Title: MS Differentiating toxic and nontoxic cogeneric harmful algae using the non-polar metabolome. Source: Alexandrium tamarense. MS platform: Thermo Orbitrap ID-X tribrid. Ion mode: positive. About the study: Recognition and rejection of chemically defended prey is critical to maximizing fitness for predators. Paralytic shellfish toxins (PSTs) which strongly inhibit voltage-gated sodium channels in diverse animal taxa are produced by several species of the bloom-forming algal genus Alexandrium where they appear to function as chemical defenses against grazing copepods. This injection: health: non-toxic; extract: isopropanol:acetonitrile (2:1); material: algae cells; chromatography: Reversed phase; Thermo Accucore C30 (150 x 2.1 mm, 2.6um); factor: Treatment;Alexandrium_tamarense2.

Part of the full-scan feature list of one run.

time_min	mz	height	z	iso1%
0.74	252.144	1.3e6	1	12
0.74	151.035	2.9e6	1	7
0.74	170.066	2.4e6	1	9
0.74	227.139	2.1e6	1	17
0.74	202.180	1.9e6	1	11
0.74	245.113	1.7e6	1	13
0.74	636.398	1.1e6	2	56
0.74	658.411	1.1e6	2	54
0.74	680.424	9.8e5	2	68
0.74	614.385	9.6e5	2	77
0.74	223.989	9.4e5	-	-
0.74	166.086	9.1e5	-	-
0.74	242.000	7.7e5	-	-
0.75	347.145	5.2e6	1	18
0.75	285.145	4.0e6	1	16
0.75	174.149	1.6e6	-	-
0.75	489.314	1.6e6	2	35
0.75	533.340	1.5e6	2	44
0.75	511.327	1.4e6	1	20
0.75	445.288	1.2e6	2	45
0.75	570.359	1.1e6	2	37
0.75	423.275	1.0e6	2	44
0.75	592.372	9.2e5	2	59
0.75	702.438	9.1e5	2	48
0.75	179.074	6.8e5	-	-
0.75	599.380	6.7e5	2	73
0.75	657.367	6.6e5	-	-
0.75	621.393	5.5e5	2	75
0.76	305.157	3.5e6	1	14
0.76	437.236	2.8e6	1	19
0.76	481.262	2.2e6	1	17
0.76	525.288	1.7e6	1	22
0.76	467.301	1.5e6	2	46
0.76	569.314	1.3e6	1	32
0.76	577.367	1.0e6	2	56
0.76	401.262	9.9e5	2	30
0.76	555.354	9.8e5	2	57
0.76	613.340	9.7e5	1	34
0.76	548.346	8.5e5	2	39
0.76	1004.621	7.2e5	1	67
0.76	643.406	5.7e5	2	51
0.77	696.438	4.2e6	1	31
0.77	740.464	2.2e6	1	52
0.77	227.057	2.1e6	-	-
0.77	784.490	2.0e6	1	36
0.77	828.516	1.9e6	1	40
0.77	415.254	1.6e6	1	17
0.77	260.113	1.6e6	1	12
0.77	872.542	1.6e6	1	36
0.77	701.494	1.5e6	1	43
0.77	261.131	1.4e6	-	-
0.77	916.569	1.2e6	1	45
0.77	229.054	1.0e6	-	-
0.77	184.032	9.8e5	-	-
0.77	960.595	8.7e5	1	50
0.77	341.037	7.7e5	-	-
0.77	285.025	7.5e5	-	-
0.77	217.105	6.8e5	-	-
0.77	379.249	6.7e5	-	-
0.77	497.236	5.9e5	-	-
0.78	300.202	4.8e6	1	14
0.78	372.259	3.5e6	1	15
0.78	416.285	2.8e6	1	17
0.78	239.149	2.5e6	1	12
0.78	213.091	2.4e6	1	14
0.78	153.034	2.4e6	1	14
0.78	453.845	2.4e6	-	-
0.78	171.044	2.1e6	1	16
0.78	332.129	2.0e6	1	13
0.78	351.066	2.0e6	1	21
0.78	409.183	1.8e6	1	18
0.78	328.233	1.7e6	1	16
0.78	365.157	1.6e6	1	18
0.78	460.312	1.0e6	1	20
0.78	504.338	8.7e5	-	-
0.78	308.041	7.4e5	1	20
0.78	475.325	7.2e5	-	-
0.78	267.014	7.1e5	-	-
0.78	321.131	6.1e5	-	-
0.78	511.829	5.8e5	-	-
0.79	216.123	1.2e6	1	12
0.79	498.401	1.2e6	1	30
0.79	696.538	1.2e6	1	32
0.79	340.259	1.1e6	2	22
0.79	905.680	7.7e5	1	45
0.79	284.207	6.9e5	-	-
0.79	195.123	6.7e5	-	-
0.80	724.570	1.5e6	1	45
0.80	242.139	8.2e5	-	-
0.82	300.181	5.9e5	-	-
0.82	314.196	5.6e5	-	-
0.83	360.202	6.6e5	-	-
0.83	845.500	6.4e5	1	57
0.83	274.165	5.7e5	-	-
0.84	302.196	1.0e6	1	20
0.84	316.212	7.6e5	1	28
0.84	258.170	7.3e5	-	-
0.85	522.364	1.6e6	1	26
0.85	318.191	1.6e6	1	14
0.85	809.523	1.4e6	1	48
0.85	360.238	1.4e6	1	23
0.85	286.201	8.0e5	1	23
0.85	376.233	7.4e5	1	16
0.85	332.207	7.2e5	1	18
0.85	374.217	5.8e5	1	24
0.85	346.222	2.4e6	1	17
0.85	344.207	1.6e6	1	18
0.85	404.264	9.2e5	1	32
0.85	402.249	8.5e5	1	24
0.85	388.233	7.8e5	1	22
0.85	358.222	7.8e5	1	19
0.85	239.128	7.3e5	1	17
0.85	372.238	6.9e5	-	-
0.87	560.343	1.5e6	1	31
0.87	591.426	8.3e5	1	39
0.87	645.413	7.6e5	1	36
0.88	534.327	1.4e6	1	28
0.88	489.269	1.1e6	1	26
0.88	416.264	7.4e5	1	27
0.88	344.243	7.1e5	-	-
0.89	386.254	6.3e5	-	-
0.89	328.212	5.5e5	-	-
0.90	171.149	1.9e6	1	7
0.90	609.436	1.2e6	1	36
0.90	314.233	7.0e5	1	14
0.90	446.275	6.6e5	1	24
0.90	237.149	5.8e5	-	-
0.91	330.227	9.6e5	1	21
0.91	388.269	8.8e5	1	24
0.92	432.296	7.9e5	1	24
0.92	372.274	6.3e5	1	28
0.92	396.238	6.2e5	1	23
0.92	418.280	5.8e5	-	-
0.93	460.290	7.7e5	-	-
0.93	432.259	5.6e5	1	32
0.94	316.248	8.5e5	1	16
0.94	444.296	5.6e5	-	-
0.95	550.395	6.9e5	1	25
0.96	548.307	5.3e6	1	26
0.96	531.280	9.5e5	1	29
0.96	618.385	7.2e5	1	27
0.97	553.262	2.7e6	1	24
0.97	374.254	1.2e6	1	22
0.98	550.335	4.4e6	1	30
0.98	649.467	3.0e6	1	41
0.98	694.525	2.7e6	1	43
0.98	685.444	2.2e6	1	41
0.98	631.457	2.0e6	1	36
0.98	588.374	1.8e6	1	32
0.98	666.494	1.3e6	1	43
0.98	510.342	8.8e5	1	34
0.98	667.434	8.2e5	1	37
0.99	671.449	1.9e6	-	-
0.99	228.196	5.5e5	-	-
1.01	343.188	7.8e5	-	-
1.02	199.181	9.1e5	-	-
1.03	386.290	8.0e5	1	29
1.04	344.243	8.6e5	1	19
1.04	672.453	8.2e5	1	24
1.08	393.286	4.1e6	1	28
1.08	421.317	3.7e6	1	23
1.08	376.259	2.7e6	1	24
1.08	446.311	2.4e6	1	23
1.08	608.329	9.3e5	1	34
1.08	611.347	6.5e5	1	28
1.08	653.386	5.9e5	1	33
1.09	269.295	9.8e5	1	19
1.10	646.437	1.0e6	1	34
1.10	785.481	7.2e5	1	44
1.10	690.464	5.8e5	1	34
1.11	558.385	2.5e6	1	30
1.11	602.411	1.8e6	1	24
1.12	470.332	2.9e6	1	23
1.12	514.359	2.5e6	1	29
1.12	426.306	2.2e6	1	24
1.13	382.280	1.4e6	1	21
1.13	410.311	9.6e5	1	17
1.13	454.338	7.0e5	1	24
1.13	366.285	6.3e5	1	19
1.14	702.494	1.1e6	1	46
1.15	502.316	4.8e6	1	33
1.15	503.312	2.0e6	1	29
1.15	516.332	1.9e6	1	27
1.15	437.193	1.5e6	1	27
1.15	459.249	1.2e6	-	-
1.15	488.301	7.6e5	1	34
1.15	486.266	7.5e5	1	38
1.16	358.295	8.7e5	1	25
1.18	503.227	8.9e5	1	29
1.18	384.274	6.6e5	1	23
1.18	662.463	5.8e5	1	42
1.19	387.193	8.7e5	1	25
1.20	432.251	1.8e6	1	25
1.22	571.432	7.6e5	1	33
1.23	690.370	2.3e6	1	40
1.23	337.237	8.5e5	1	19
1.23	958.552	7.9e5	1	61
1.23	277.180	7.5e5	1	22
1.24	785.481	9.7e5	1	44
1.26	437.193	8.7e5	1	29
1.27	1143.640	2.4e6	1	62
1.28	1121.659	2.2e6	1	59
1.28	1138.685	8.0e5	1	78
1.30	400.306	1.7e6	1	26
1.30	414.321	1.6e6	1	29
1.30	281.175	1.1e6	1	17
1.30	313.201	6.9e5	1	17
1.30	249.149	6.3e5	1	18
1.31	309.206	1.9e6	1	20
1.31	349.199	1.4e6	1	18
1.31	428.337	7.0e5	1	24
1.33	697.341	1.6e6	1	41
1.33	1069.716	6.9e5	1	71
1.33	720.417	6.4e5	1	38
1.33	304.300	4.5e6	1	21
1.33	510.342	8.2e5	1	29
1.33	304.285	6.6e5	1	19
1.34	958.552	1.4e6	1	51
1.34	354.285	6.9e5	1	22
1.39	233.111	1.8e6	1	16
1.41	492.353	1.6e6	1	29
1.41	553.385	1.2e6	1	26
1.41	297.326	9.5e5	1	21
1.44	533.272	2.9e6	1	29
1.44	556.348	1.3e6	1	32
1.44	349.237	1.3e6	1	23
1.45	462.343	4.8e6	1	26
1.45	674.469	7.4e5	1	34
1.45	693.419	5.5e5	1	24
1.46	630.442	1.2e6	1	33
1.47	542.390	2.2e6	1	26
1.47	586.416	1.7e6	1	30
1.48	498.364	1.8e6	1	29
1.48	454.337	1.0e6	1	26
1.49	410.311	8.8e5	1	24
1.49	438.343	8.3e5	1	22
1.50	718.401	2.0e6	1	39
1.50	506.369	1.4e6	1	27
1.52	536.358	3.2e6	1	31
1.52	479.261	3.0e6	1	27
1.52	544.384	1.1e6	1	24
1.52	332.331	6.2e5	-	-
1.53	398.326	1.3e6	1	24
1.53	335.258	7.4e5	1	25
1.54	351.253	1.9e6	1	25
1.54	512.358	8.7e5	1	32
1.54	388.212	5.9e5	1	26
1.55	535.288	2.8e6	1	31
1.55	558.364	1.2e6	1	34
1.56	354.277	2.8e6	1	6
1.56	368.292	1.8e6	1	23
1.56	312.230	9.2e5	1	14
1.56	400.342	7.6e5	1	25
1.56	211.109	7.1e5	1	10
1.56	348.253	6.2e5	-	-
1.57	303.195	6.6e5	1	23
1.57	400.306	1.5e6	1	28
1.57	484.324	6.6e5	1	27
1.58	384.275	9.7e5	1	23
1.60	332.331	1.9e6	1	26
1.60	692.416	1.2e6	1	40
1.61	317.324	6.0e5	1	10
1.62	412.306	1.7e6	1	29
1.62	454.353	9.1e5	1	22
1.64	358.259	3.4e6	1	22
1.64	385.270	1.7e6	-	-
1.64	414.321	1.2e6	1	24
1.64	249.185	1.1e6	1	17
1.64	295.190	9.2e5	1	21
1.64	703.439	7.4e5	1	47
1.64	708.411	5.7e5	1	36
1.65	486.355	4.5e6	1	22
1.65	363.214	3.9e6	1	23
1.65	500.371	3.2e6	1	25
1.66	444.308	2.3e6	1	19
1.67	421.233	6.4e5	1	21
1.68	301.141	2.2e6	1	17
1.68	476.358	2.2e6	1	25
1.68	205.086	2.0e6	1	14
1.68	324.217	7.2e5	1	20
1.68	150.027	5.9e5	1	7
1.69	664.463	6.6e5	1	35
1.69	708.489	5.7e5	1	37
1.69	660.489	2.2e6	1	40
1.69	704.516	1.0e6	1	40
1.70	616.463	4.5e6	1	29
1.70	620.437	6.6e5	1	29
1.70	576.410	5.9e5	1	33
1.72	332.331	5.4e6	1	27
1.72	584.356	4.3e6	1	32
1.72	556.348	3.0e6	1	36
1.73	512.416	2.1e6	1	29
1.73	561.304	7.4e5	1	19
1.73	489.340	6.8e5	1	31
1.73	556.442	6.0e5	1	39
1.74	423.332	2.7e6	-	-
1.74	445.313	2.4e6	1	27
1.74	354.264	1.4e6	1	30
1.75	466.410	2.3e6	1	33
1.75	480.426	6.3e5	1	32
1.76	436.400	1.0e6	1	27
1.76	444.332	6.3e5	1	31
1.77	357.261	4.6e6	1	29
1.77	422.384	3.2e6	1	28
1.77	313.235	1.4e6	1	28
1.77	520.384	1.1e6	1	22
1.77	378.358	7.0e5	1	25
1.77	538.447	5.8e5	1	41
1.80	692.416	2.4e6	1	45
1.80	664.384	1.3e6	1	42
1.80	351.253	8.5e5	1	23
1.80	476.358	1.7e6	1	23
1.80	708.411	7.5e5	1	47
1.80	482.332	5.9e5	1	24
1.81	790.552	1.5e6	1	45
1.81	834.579	6.9e5	1	49
1.82	544.363	2.8e6	1	36
1.83	746.526	2.8e6	1	40
1.84	702.500	5.0e6	1	35
1.84	564.389	7.6e5	1	33
1.85	448.290	5.1e6	1	26
1.85	679.276	1.1e6	1	40
1.85	490.337	9.6e5	1	30
1.86	403.233	1.9e6	1	18
1.86	425.215	1.3e6	1	17
1.86	284.331	6.4e5	-	-
1.86	574.325	6.1e5	1	23
1.87	598.453	9.5e5	1	26
1.88	554.426	1.1e6	1	32
1.89	307.227	4.6e6	1	20
1.89	352.285	2.2e6	1	19
1.89	510.400	1.6e6	1	28
1.89	722.505	8.8e5	1	43
1.89	766.531	6.7e5	1	36
1.89	531.350	6.0e5	1	27
1.90	443.298	1.6e6	1	21
1.90	512.356	1.3e6	1	26
1.90	712.442	1.1e6	1	38
1.90	275.201	8.6e5	1	16
1.90	487.324	7.7e5	1	24
1.91	438.342	5.4e6	1	23
1.91	641.188	3.2e6	1	43
1.91	466.374	2.2e6	1	24
1.91	534.400	1.9e6	1	32
1.91	377.290	1.2e6	1	17
1.91	678.479	1.0e6	1	37
1.91	701.246	5.5e5	1	66
1.92	394.316	2.7e6	1	23
1.92	422.348	2.5e6	1	26
1.92	399.272	1.8e6	1	18
1.92	634.452	1.2e6	1	48
1.92	227.201	1.2e6	1	13
1.92	297.242	7.8e5	1	24
1.92	378.321	7.5e5	1	21
1.92	279.232	7.5e5	-	-
1.92	319.224	7.2e5	-	-
1.92	825.557	6.4e5	1	52
1.92	590.426	1.2e6	1	36
1.92	342.300	8.1e5	1	24
1.93	607.183	3.9e6	1	45
1.93	702.442	3.2e6	1	44
1.93	730.474	1.9e6	1	33
1.93	685.251	1.7e6	1	49
1.93	546.400	1.3e6	1	32
1.93	581.399	1.2e6	1	41
1.93	707.398	1.1e6	1	39
1.93	625.193	1.1e6	1	51
1.93	642.220	6.5e5	1	41
1.93	666.220	6.5e5	1	40
1.94	647.175	8.5e5	1	51
1.94	360.362	8.1e5	1	29
1.94	442.389	6.3e5	1	28
1.94	1249.379	5.8e5	1	112
1.95	502.374	1.1e6	1	29
1.95	391.263	8.8e5	1	30
1.95	458.348	7.0e5	1	28
1.97	456.368	3.1e6	1	31
1.97	470.384	1.9e6	1	31
1.97	369.264	1.2e6	1	20
1.97	337.237	1.1e6	1	25
1.97	386.290	9.0e5	1	23
1.97	391.246	6.8e5	1	20
1.98	402.300	9.0e5	1	33
1.98	325.358	8.0e5	1	28
1.98	365.269	6.5e5	1	26
1.99	357.242	9.3e5	1	25
2.00	840.478	1.3e6	1	49
2.00	590.390	8.3e5	1	39
2.01	1001.722	2.2e6	1	54
2.02	979.740	3.6e6	1	66
2.03	570.358	1.1e6	1	50
2.03	571.342	7.9e5	1	38
2.04	648.891	4.6e6	2	128
2.04	963.567	4.1e6	2	120
2.04	1278.745	3.7e6	1	110
2.04	574.395	3.1e6	1	34
2.04	535.321	2.9e6	1	40
2.04	630.379	1.6e6	1	46
2.04	614.484	1.3e6	1	34
2.04	776.573	1.3e6	1	28
